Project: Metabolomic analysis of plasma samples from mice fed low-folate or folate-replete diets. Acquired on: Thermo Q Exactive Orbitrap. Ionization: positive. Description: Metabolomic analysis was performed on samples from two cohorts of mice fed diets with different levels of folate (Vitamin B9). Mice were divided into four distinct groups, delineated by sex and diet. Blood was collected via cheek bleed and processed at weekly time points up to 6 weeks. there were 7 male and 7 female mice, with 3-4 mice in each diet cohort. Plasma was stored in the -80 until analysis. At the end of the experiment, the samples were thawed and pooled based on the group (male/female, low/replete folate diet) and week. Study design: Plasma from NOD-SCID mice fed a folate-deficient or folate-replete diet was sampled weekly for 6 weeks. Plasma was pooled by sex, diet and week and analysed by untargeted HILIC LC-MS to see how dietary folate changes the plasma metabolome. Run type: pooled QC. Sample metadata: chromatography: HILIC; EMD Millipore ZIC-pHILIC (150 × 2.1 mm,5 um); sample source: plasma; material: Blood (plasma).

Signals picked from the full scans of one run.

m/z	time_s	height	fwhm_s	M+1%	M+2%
203.015	507	3.2e5	12	-	-
241.129	512	4.2e5	12	-	-
706.847	514	3.8e5	6	-	-
292.035	514	3.2e5	20	-	-
200.103	516	1.3e6	12	10	-
174.087	516	3.6e5	15	-	-
212.095	518	1.3e8	222	7	5
212.014	520	4.3e5	18	-	-
212.178	525	3.9e5	18	-	-
616.175	527	5.2e5	34	-	-
212.085	528	8.9e5	70	-	-
212.175	529	3.3e5	53	-	-
120.066	531	1.0e7	11	5	-
102.055	531	3.2e6	11	5	-
144.982	531	2.9e6	12	-	-
74.060	531	1.6e6	11	-	-
133.080	531	1.5e6	4	-	-
125.076	531	1.3e6	11	-	-
164.029	531	3.2e5	12	-	-
110.071	533	4.2e6	6	8	-
132.066	533	6.0e5	7	-	-
258.110	535	7.3e7	12	9	1
156.077	535	3.5e7	18	7	1
118.079	535	3.1e6	7	-	-
132.071	535	1.2e6	8	-	-
336.087	535	7.5e5	12	-	-
104.107	535	5.0e5	6	-	-
184.073	535	4.8e5	12	-	-
125.000	535	3.4e5	13	-	-
165.088	537	1.4e7	17	-	-
90.055	537	4.9e6	5	-	-
110.071	537	4.4e6	12	7	-
280.092	537	3.6e6	13	10	-
133.074	537	2.5e6	11	5	-
362.083	537	1.0e6	12	-	-
178.059	537	5.4e5	18	-	-
157.074	537	3.8e5	19	-	-
296.066	537	3.5e5	11	-	-
744.584	537	3.4e5	15	-	-
132.077	538	2.2e8	11	0	1
133.080	538	1.1e7	11	11	-
343.164	538	1.1e6	13	14	-
441.162	538	1.0e6	14	29	-
164.085	538	6.0e5	17	-	-
284.106	538	3.9e5	9	-	-
744.537	538	3.6e5	7	-	-
744.631	538	3.4e5	13	-	-
114.066	539	9.7e5	11	-	-
132.081	540	1.3e6	9	-	-
90.055	541	8.0e6	8	3	-
136.105	541	6.6e5	871	-	-
132.066	542	4.7e6	11	5	-
94.062	542	5.4e5	9	-	-
86.060	542	4.5e5	19	-	-
129.066	544	8.0e5	11	-	-
230.096	545	6.5e5	12	-	-
212.081	545	3.9e5	19	-	-
219.027	545	3.5e5	14	-	-
306.030	546	3.6e5	19	-	-
203.053	548	1.9e7	13	6	1
244.079	548	1.9e6	12	11	-
281.030	548	1.4e6	11	-	-
307.026	548	1.2e6	34	-	-
391.101	548	7.9e5	11	17	-
405.199	548	4.6e5	22	-	-
385.003	548	4.5e5	20	-	-
212.013	548	3.7e5	46	-	-
234.077	550	2.2e7	18	8	4
302.071	550	9.2e5	38	-	-
193.095	550	6.0e5	20	-	-
89.060	551	1.2e6	320	-	-
144.982	553	3.6e6	22	-	-
189.123	554	3.9e5	12	-	-
744.585	554	3.6e5	8	-	-
146.093	555	9.0e5	11	-	-
169.058	557	7.1e6	13	7	-
151.048	557	1.5e6	13	-	-
229.118	557	5.9e5	15	-	-
130.050	558	7.5e7	15	6	1
147.076	558	6.6e7	15	0	-
84.044	558	5.5e6	14	4	-
148.080	558	3.6e6	15	-	-
191.040	558	9.8e5	11	-	-
152.032	558	8.8e5	12	-	-
744.488	558	3.4e5	12	-	-
101.071	559	1.7e6	9	5	-
185.032	559	5.1e5	14	-	-
144.982	560	3.7e6	8	6	-
171.076	560	1.8e6	14	8	-
148.074	560	4.6e5	15	-	-
233.915	561	6.7e5	170	-	-
147.070	561	4.9e5	12	-	-
149.081	561	3.4e5	15	-	-
968.583	563	4.3e5	5	-	-
190.119	563	3.7e5	14	-	-
114.091	564	7.9e5	282	-	-
169.986	565	1.2e6	17	-	-
126.022	566	5.1e6	14	2	4
112.087	567	9.2e5	235	-	-
148.004	567	6.8e5	14	-	-
